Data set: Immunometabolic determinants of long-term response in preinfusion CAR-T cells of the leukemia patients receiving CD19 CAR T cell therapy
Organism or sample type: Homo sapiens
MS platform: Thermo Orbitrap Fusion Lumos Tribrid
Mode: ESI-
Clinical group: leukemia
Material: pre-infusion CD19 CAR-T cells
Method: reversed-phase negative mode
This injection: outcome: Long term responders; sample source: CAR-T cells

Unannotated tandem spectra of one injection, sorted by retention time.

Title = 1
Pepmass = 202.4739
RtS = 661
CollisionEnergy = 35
61.9714,4.0
63.8988,3.8
99.9255,18.4
100.9258,8.5
100.9333,17.8
115.0130,3.8
116.9282,100.0
116.9954,40.9
117.9283,14.0
154.9922,17.8
182.9872,23.7
184.9148,4.2
//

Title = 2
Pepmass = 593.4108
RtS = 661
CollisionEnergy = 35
86.8666,31.1
102.9498,27.1
115.9975,28.8
136.8282,31.1
183.8571,26.4
213.9336,29.8
252.7483,32.3
342.9803,31.1
362.9194,29.9
406.1839,28.0
448.9830,42.8
547.4047,100.0
//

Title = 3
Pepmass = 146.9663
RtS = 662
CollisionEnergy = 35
61.9880,100.0
68.9954,3.9
84.9384,4.1
99.9256,1.1
100.9332,12.2
101.9238,3.8
101.9298,1.1
101.9334,1.4
102.9316,35.6
102.9376,6.9
118.9265,1.3
//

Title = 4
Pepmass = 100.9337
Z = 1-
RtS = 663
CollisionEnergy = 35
83.9305,42.2
100.9332,100.0
//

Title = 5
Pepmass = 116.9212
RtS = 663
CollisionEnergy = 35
73.0292,1.3
99.9254,100.0
100.9255,7.6
//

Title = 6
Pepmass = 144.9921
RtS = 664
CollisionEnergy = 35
83.9305,3.4
99.9255,10.8
100.9332,100.0
115.9203,1.7
116.9281,3.5
//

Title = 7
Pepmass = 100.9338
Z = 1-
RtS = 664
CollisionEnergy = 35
84.9306,100.0
90.0181,5.9
98.0533,4.7
//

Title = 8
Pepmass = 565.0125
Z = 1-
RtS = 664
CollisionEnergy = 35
128.0964,45.1
138.0837,37.8
302.9859,58.9
314.9857,74.7
315.0061,52.5
341.0026,71.8
352.9821,55.6
380.9777,100.0
400.9840,69.4
420.9899,59.7
440.9963,75.1
464.9718,60.2
565.0081,72.7
//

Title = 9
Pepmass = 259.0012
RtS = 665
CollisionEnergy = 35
62.9885,10.9
68.9954,13.4
92.9954,9.8
98.8853,7.9
113.0079,7.3
116.9958,8.8
127.9141,8.1
154.9923,100.0
174.9985,78.1
190.9928,17.4
192.9888,26.5
195.0055,14.2
210.9829,9.1
218.9881,14.0
230.9858,11.4
238.9935,13.9
239.8631,8.0
259.0002,13.5
//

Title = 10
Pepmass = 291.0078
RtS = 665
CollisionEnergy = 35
116.9953,40.7
126.1024,8.6
137.1506,7.9
154.9924,18.7
166.9920,62.2
182.9869,12.9
186.9985,100.0
202.9923,11.3
204.9887,13.2
207.0046,30.9
230.9881,15.0
250.9936,12.6
270.9807,23.3
291.0054,10.7
//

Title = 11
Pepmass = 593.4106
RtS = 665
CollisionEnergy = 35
74.1089,51.6
123.0473,53.5
144.9115,55.5
303.1806,74.9
344.9950,68.3
437.8170,60.3
547.4014,100.0
//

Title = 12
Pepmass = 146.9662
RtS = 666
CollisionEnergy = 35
61.9880,100.0
68.9954,3.2
84.9383,4.1
99.9255,1.5
100.9333,11.7
101.9238,4.2
101.9335,1.7
102.9317,35.7
102.9376,7.6
//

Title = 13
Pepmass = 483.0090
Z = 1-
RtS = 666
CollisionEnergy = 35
79.9092,19.6
243.7210,22.2
272.9951,29.3
279.0040,29.3
282.9788,19.6
290.9857,71.7
304.9842,22.5
318.9807,100.0
319.0164,18.8
338.9866,87.2
356.9772,32.7
358.9935,67.2
362.9861,28.8
378.9996,27.3
382.9921,19.3
402.9799,82.5
442.9926,30.1
460.5084,20.5
//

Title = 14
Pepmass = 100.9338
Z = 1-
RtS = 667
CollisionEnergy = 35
83.9305,39.6
100.9332,100.0
//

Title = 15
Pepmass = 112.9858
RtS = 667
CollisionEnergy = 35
68.9954,100.0
112.9851,3.2
//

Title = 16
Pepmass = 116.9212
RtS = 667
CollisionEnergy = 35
73.0292,1.0
99.9254,100.0
100.9255,7.1
//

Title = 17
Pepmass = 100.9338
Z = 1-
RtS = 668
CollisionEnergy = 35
58.0295,6.7
61.0201,3.7
77.1015,3.6
83.9306,7.7
84.9307,100.0
//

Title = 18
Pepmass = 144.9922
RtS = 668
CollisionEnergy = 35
83.9305,3.4
99.9254,10.6
100.9332,100.0
115.9202,1.8
116.9281,3.6
//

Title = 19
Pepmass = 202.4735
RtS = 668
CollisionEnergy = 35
58.9180,3.6
99.9254,17.3
100.9256,8.8
100.9334,10.0
101.9236,5.3
103.9457,3.8
116.9280,100.0
116.9953,39.6
117.9280,13.1
134.8921,3.6
154.9922,11.4
160.1374,3.9
182.9869,20.9
//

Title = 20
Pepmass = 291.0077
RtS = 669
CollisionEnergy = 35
67.0598,10.5
92.9955,10.8
108.9906,9.4
116.9954,41.7
166.9921,77.7
186.9985,100.0
202.9924,16.6
204.9889,27.0
207.0045,43.0
222.9839,10.7
222.9978,14.9
230.9879,18.0
250.9935,15.3
270.9818,24.9
270.9992,28.1
291.0059,14.2
//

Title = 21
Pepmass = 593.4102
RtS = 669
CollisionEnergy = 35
103.0661,20.9
218.7507,22.7
250.9920,24.5
303.1806,31.3
314.9853,24.1
321.1899,47.1
328.0143,29.3
389.0037,29.0
468.9888,25.3
547.4015,100.0
589.2373,24.5
//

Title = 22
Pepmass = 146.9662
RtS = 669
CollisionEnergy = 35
61.9880,100.0
68.9954,4.7
84.9383,4.6
85.9289,1.0
99.9251,1.3
100.9332,14.2
101.9237,4.8
101.9297,1.3
101.9334,2.2
102.9316,42.2
102.9375,10.0
118.9264,1.4
//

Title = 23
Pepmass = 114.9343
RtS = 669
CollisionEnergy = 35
64.9555,2.5
66.9987,2.4
68.9954,9.6
71.0135,5.1
72.9436,2.4
97.9309,100.0
107.1297,2.2
114.9335,88.6
//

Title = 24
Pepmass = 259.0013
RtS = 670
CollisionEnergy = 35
68.9956,10.8
92.9952,9.4
110.9357,8.7
111.8574,8.9
126.9997,11.5
142.9921,11.9
145.0081,10.8
154.9924,100.0
160.0804,8.9
174.9983,74.8
190.9923,14.2
192.9888,29.6
199.0003,12.0
218.9876,22.4
225.2071,9.1
230.9857,22.6
238.9934,17.6
259.0006,24.2
//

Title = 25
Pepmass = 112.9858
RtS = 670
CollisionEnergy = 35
68.9955,100.0
112.9853,3.2
//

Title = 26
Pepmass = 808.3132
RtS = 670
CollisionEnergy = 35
92.0180,53.8
94.1135,44.6
210.7518,73.1
261.9174,85.0
264.7142,90.7
266.9892,73.8
374.7167,82.8
513.7032,85.0
552.3643,94.9
577.9391,100.0
606.3436,96.9
//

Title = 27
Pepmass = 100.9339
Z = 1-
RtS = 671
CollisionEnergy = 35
83.9305,40.0
100.9332,100.0
//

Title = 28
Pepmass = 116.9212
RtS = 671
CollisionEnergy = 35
73.0292,1.1
99.9254,100.0
100.9255,8.7
//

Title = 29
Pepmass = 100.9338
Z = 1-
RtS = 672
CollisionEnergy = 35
58.0296,3.8
74.0246,3.5
83.9307,8.6
84.9307,100.0
90.0569,4.2
93.0725,3.4
//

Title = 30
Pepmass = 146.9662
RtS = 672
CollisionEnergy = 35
61.9880,100.0
68.9954,4.7
84.9383,5.8
85.9290,1.1
99.9254,1.7
100.9332,13.9
101.9238,4.6
101.9296,1.4
101.9335,1.6
102.9316,46.9
102.9375,10.6
118.9266,1.4
//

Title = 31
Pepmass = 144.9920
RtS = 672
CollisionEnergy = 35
83.9304,3.2
99.9254,11.1
100.9331,100.0
115.9202,1.8
116.9280,3.8
//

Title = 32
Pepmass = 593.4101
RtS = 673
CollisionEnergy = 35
89.8836,28.4
108.1140,36.5
156.0375,32.3
214.0688,32.9
270.0333,34.0
321.1909,50.6
368.9961,43.1
395.8848,29.8
513.0001,38.4
532.9827,36.7
547.4036,100.0
572.9985,36.7
//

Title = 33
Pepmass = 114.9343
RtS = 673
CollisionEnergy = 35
68.9954,6.5
71.0137,4.1
97.9310,100.0
114.9337,70.6
//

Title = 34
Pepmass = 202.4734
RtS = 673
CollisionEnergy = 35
60.8904,3.9
68.9980,4.1
73.9860,3.4
99.9253,25.6
100.9255,10.1
100.9330,18.8
101.9238,4.3
116.9280,100.0
116.9952,39.1
117.9282,14.4
119.0109,4.7
124.8539,3.8
146.8878,3.8
154.9918,10.8
182.9870,21.9
//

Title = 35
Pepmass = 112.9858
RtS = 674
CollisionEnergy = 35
68.9954,100.0
112.9852,3.1
//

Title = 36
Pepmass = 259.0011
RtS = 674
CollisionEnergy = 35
68.9956,9.9
75.0317,7.3
100.0245,10.5
128.9955,9.7
154.9921,100.0
174.9980,65.4
190.9923,16.4
192.9890,32.5
195.0044,12.5
218.9868,18.2
230.9856,11.9
238.9932,24.9
258.9998,22.3
//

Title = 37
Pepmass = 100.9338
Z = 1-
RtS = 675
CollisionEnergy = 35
83.9306,40.9
100.9333,100.0
//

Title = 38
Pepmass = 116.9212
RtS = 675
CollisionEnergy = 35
73.0291,1.1
99.9254,100.0
100.9255,9.0
//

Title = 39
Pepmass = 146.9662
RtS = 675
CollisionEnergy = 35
61.9880,100.0
68.9954,4.2
84.9382,4.2
85.9288,1.4
99.9254,1.1
100.9331,12.2
101.9237,5.4
101.9300,1.1
101.9334,1.5
102.9315,37.3
102.9375,9.2
//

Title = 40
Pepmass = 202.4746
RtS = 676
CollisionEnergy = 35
61.9882,5.1
63.0085,3.8
83.8876,4.7
99.9255,26.0
100.9257,9.5
100.9332,17.0
101.9241,4.3
114.9492,3.8
116.9282,100.0
116.9954,44.9
117.9284,11.7
124.0152,4.8
154.9923,9.1
176.9908,4.2
182.9874,24.0
//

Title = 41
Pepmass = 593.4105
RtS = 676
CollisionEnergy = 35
232.9956,36.1
252.9895,30.9
272.2810,34.8
311.9140,32.4
314.9870,41.9
321.1920,60.4
368.9961,40.9
382.7499,35.3
457.2870,35.2
503.9803,38.0
512.9781,41.4
547.4039,100.0
//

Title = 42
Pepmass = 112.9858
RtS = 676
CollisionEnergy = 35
68.9954,100.0
112.9852,3.2
//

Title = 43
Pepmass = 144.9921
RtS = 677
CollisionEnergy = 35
83.9306,3.3
99.9256,11.3
100.9333,100.0
115.9204,1.7
116.9282,3.7
//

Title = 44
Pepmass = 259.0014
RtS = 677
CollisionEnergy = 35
65.0984,6.8
68.9955,10.0
112.9855,7.5
116.9278,8.2
116.9954,8.6
142.9920,9.3
154.9923,100.0
174.9983,65.1
190.9927,16.3
192.9889,29.2
195.0055,17.4
207.9939,8.1
210.9818,7.4
218.9872,17.1
238.9945,15.9
259.0004,20.1
//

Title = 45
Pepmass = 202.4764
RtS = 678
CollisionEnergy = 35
59.9997,3.7
99.9255,17.8
100.9257,8.2
100.9333,13.2
101.9298,4.1
108.9906,5.8
116.9282,100.0
116.9954,43.7
117.9284,14.5
151.1883,4.1
154.9924,12.3
182.9871,18.3
//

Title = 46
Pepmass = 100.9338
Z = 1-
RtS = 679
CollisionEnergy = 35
83.9305,42.0
100.9332,100.0
//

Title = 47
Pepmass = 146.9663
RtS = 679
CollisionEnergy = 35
61.9880,100.0
68.9954,3.6
84.9384,3.1
100.9333,9.8
101.9238,3.6
101.9335,1.1
102.9317,29.8
102.9376,7.2
118.9265,1.2
//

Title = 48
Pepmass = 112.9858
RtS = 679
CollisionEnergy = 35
68.9954,100.0
112.9851,3.1
//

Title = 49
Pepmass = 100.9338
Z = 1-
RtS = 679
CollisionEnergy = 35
52.4535,4.2
56.4584,6.0
74.6919,4.2
84.9306,100.0
96.7883,3.7
//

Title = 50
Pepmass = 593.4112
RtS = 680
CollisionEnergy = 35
101.9315,30.7
153.1058,31.5
167.0373,33.4
221.9085,36.7
253.2139,31.4
258.9998,32.0
262.0750,31.8
321.1915,66.9
342.9806,46.2
547.4005,100.0
//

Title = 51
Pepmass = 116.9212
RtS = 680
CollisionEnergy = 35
73.0291,1.4
99.9254,100.0
100.9254,8.6
//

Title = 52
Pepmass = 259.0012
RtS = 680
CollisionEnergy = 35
87.0286,7.2
154.9923,100.0
171.0046,7.6
174.9984,67.8
183.8572,8.8
190.9924,16.8
192.9890,27.4
195.0049,9.7
198.9991,7.9
218.9881,11.8
230.9859,13.7
238.9937,25.2
258.9995,12.3
//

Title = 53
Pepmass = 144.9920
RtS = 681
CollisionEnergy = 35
83.9305,3.3
99.9254,10.7
100.9331,100.0
115.9202,1.8
116.9280,3.6
//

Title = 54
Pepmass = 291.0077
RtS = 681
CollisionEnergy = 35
86.8923,8.2
92.9954,11.4
116.9953,38.2
133.9072,8.9
166.9921,58.5
186.9984,100.0
202.9926,10.4
204.9886,35.3
207.0044,34.1
222.9982,14.8
230.9876,18.7
250.9932,20.3
270.9809,29.4
270.9989,11.7
291.0058,17.9
//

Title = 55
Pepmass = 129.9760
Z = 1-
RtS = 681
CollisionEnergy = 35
61.9880,100.0
85.9386,1.1
//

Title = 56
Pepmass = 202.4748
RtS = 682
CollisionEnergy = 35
57.9473,4.3
66.9986,5.0
97.8664,4.0
99.9254,19.9
100.9256,13.4
100.9333,16.4
108.9904,6.6
116.9281,100.0
116.9954,41.5
117.9282,15.0
119.0112,4.4
154.9925,14.3
182.9870,33.2
200.8516,4.2
//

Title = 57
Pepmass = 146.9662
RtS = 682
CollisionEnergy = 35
61.9880,100.0
68.9954,3.1
84.9383,3.3
85.9289,1.3
99.9253,1.4
100.9332,10.8
101.9238,4.0
101.9333,1.5
102.9316,34.2
102.9375,7.0
118.9264,1.0
//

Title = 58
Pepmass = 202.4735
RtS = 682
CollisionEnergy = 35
88.8985,3.8
92.9957,3.2
99.9255,21.7
100.9255,9.8
100.9333,11.6
108.9904,3.8
116.9281,100.0
116.9720,3.6
116.9953,44.5
117.9282,11.1
119.0112,4.0
154.9921,11.7
180.8579,3.0
182.9869,22.9
//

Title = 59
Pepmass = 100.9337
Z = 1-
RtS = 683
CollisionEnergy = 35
83.9305,38.7
100.9332,100.0
//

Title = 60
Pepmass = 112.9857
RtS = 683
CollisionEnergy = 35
68.9954,100.0
112.9852,3.2
//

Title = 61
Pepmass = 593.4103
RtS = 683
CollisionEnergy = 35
111.1017,22.5
112.0682,24.6
174.7886,20.0
212.9901,23.2
303.1812,32.2
321.1916,44.1
392.9303,28.0
428.9765,28.6
547.4033,100.0
556.9839,27.0
//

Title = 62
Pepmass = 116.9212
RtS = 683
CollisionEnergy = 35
73.0291,1.3
99.9254,100.0
100.9255,9.2
//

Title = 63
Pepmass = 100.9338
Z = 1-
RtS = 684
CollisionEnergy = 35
56.0813,4.0
65.0266,3.7
83.9307,7.3
84.9307,100.0
//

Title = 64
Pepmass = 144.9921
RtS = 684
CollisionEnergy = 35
83.9306,3.3
99.9256,10.6
100.9333,100.0
115.9204,1.8
116.9282,3.4
//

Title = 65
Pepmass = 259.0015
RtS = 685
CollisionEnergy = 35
68.9955,9.0
92.8803,6.9
92.9956,8.0
128.9961,7.4
132.9902,7.3
154.9921,100.0
170.9872,11.3
174.9981,75.0
190.9922,11.2
192.9888,25.1
195.0055,16.3
210.9978,9.4
218.9876,10.7
220.8035,7.2
230.9855,10.7
238.9934,21.8
247.7805,7.6
259.0004,9.9
//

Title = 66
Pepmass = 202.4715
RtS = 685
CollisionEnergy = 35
61.9880,4.8
99.9254,25.0
100.0299,3.6
100.9256,12.5
100.9332,13.8
108.9904,3.4
116.9281,100.0
116.9953,36.7
117.9283,14.8
154.9923,10.3
161.9970,4.7
182.9872,14.8
185.1067,3.5
//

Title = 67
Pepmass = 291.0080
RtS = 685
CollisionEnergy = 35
76.0170,9.2
80.8690,9.3
92.9955,13.7
116.9954,42.1
154.9922,11.3
164.9278,10.9
166.9919,72.0
186.9984,100.0
204.9886,28.6
207.0045,51.4
210.9817,11.1
227.0111,10.3
230.9890,10.1
242.9883,8.9
250.9933,14.9
270.9799,28.1
270.9998,26.2
291.0054,22.2
//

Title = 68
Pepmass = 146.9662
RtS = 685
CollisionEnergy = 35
61.9880,100.0
68.9954,2.8
84.9383,3.6
99.9253,1.2
100.9332,10.2
101.9238,3.2
101.9334,1.4
102.9316,31.1
102.9375,6.7
//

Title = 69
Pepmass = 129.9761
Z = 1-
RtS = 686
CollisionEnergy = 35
61.9880,100.0
85.9384,1.7
//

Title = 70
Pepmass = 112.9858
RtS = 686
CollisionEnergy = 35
68.9954,100.0
112.9851,3.3
//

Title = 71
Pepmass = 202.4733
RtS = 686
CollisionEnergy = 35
64.0671,2.9
75.0365,2.7
77.9471,3.1
91.8791,2.7
99.0050,3.2
99.9255,21.9
100.9256,7.7
100.9333,13.5
108.9902,4.4
116.9282,100.0
116.9954,35.6
117.9283,18.5
132.9903,3.2
154.9925,11.3
182.9871,21.1
//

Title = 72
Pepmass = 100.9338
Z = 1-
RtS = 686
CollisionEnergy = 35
83.9305,41.7
100.9332,100.0
//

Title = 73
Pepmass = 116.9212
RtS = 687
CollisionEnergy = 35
73.0292,1.1
99.9254,100.0
100.9255,7.8
//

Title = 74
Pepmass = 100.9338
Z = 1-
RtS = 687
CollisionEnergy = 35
54.0276,3.7
83.9305,5.2
84.9306,100.0
88.0069,3.4
//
